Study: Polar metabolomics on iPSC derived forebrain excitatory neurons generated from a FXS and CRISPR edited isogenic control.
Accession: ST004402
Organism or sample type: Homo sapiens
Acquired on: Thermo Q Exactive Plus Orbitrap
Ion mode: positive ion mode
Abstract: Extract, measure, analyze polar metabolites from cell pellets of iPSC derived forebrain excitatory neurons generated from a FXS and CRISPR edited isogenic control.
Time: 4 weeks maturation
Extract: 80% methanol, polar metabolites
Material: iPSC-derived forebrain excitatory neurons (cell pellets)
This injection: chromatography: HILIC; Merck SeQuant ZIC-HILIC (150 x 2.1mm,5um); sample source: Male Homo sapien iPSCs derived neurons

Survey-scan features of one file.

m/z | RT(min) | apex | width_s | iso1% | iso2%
98.072 | 0.07 | 1.5e6 | 22 | - | -
110.072 | 0.07 | 6.2e5 | 9 | - | -
168.069 | 0.20 | 5.9e6 | 7 | - | -
168.069 | 0.34 | 5.2e6 | 44 | - | -
116.071 | 0.39 | 5.5e5 | 9 | - | -
98.072 | 0.41 | 1.2e6 | 10 | - | -
110.072 | 0.49 | 6.7e5 | 25 | - | -
116.071 | 0.58 | 6.3e5 | 19 | - | -
74.097 | 0.78 | 3.9e6 | 7 | - | -
74.097 | 0.88 | 4.2e6 | 7 | - | -
98.072 | 0.88 | 1.2e6 | 29 | - | -
74.097 | 0.93 | 4.0e6 | 9 | - | -
110.072 | 0.93 | 6.6e5 | 25 | - | -
130.159 | 1.00 | 1.1e7 | 38 | 0 | -
131.162 | 1.00 | 1.0e6 | 36 | 4 | -
116.071 | 1.00 | 6.5e5 | 19 | - | -
98.072 | 1.07 | 1.4e6 | 7 | - | -
88.076 | 1.10 | 2.6e6 | 62 | - | -
73.077 | 1.10 | 1.5e6 | 109 | - | -
168.069 | 1.22 | 3.0e6 | 34 | - | -
110.072 | 1.22 | 7.7e5 | 19 | - | -
107.061 | 1.22 | 5.6e5 | 106 | 8 | -
74.097 | 1.27 | 4.5e6 | 13 | - | -
110.072 | 1.31 | 8.0e5 | 7 | - | -
116.071 | 1.31 | 7.0e5 | 16 | - | -
98.072 | 1.39 | 1.4e6 | 42 | - | -
97.076 | 1.39 | 1.1e6 | 109 | - | -
131.118 | 1.51 | 5.7e5 | 45 | - | -
128.954 | 1.53 | 5.7e5 | 85 | - | -
112.087 | 1.58 | 1.1e6 | 112 | - | -
130.123 | 1.58 | 5.6e5 | 90 | 9 | -
124.087 | 1.58 | 5.2e5 | 109 | - | -
110.072 | 1.63 | 7.6e5 | 26 | - | -
74.097 | 1.70 | 4.3e6 | 20 | - | -
237.196 | 1.75 | 9.7e5 | 39 | 15 | -
95.061 | 1.75 | 5.9e5 | 9 | - | -
168.069 | 1.78 | 2.2e6 | 9 | - | -
840.574 | 1.85 | 2.0e6 | 7 | 50 | 26
812.543 | 1.85 | 1.6e6 | 7 | 46 | -
627.535 | 1.85 | 1.6e6 | 7 | 40 | -
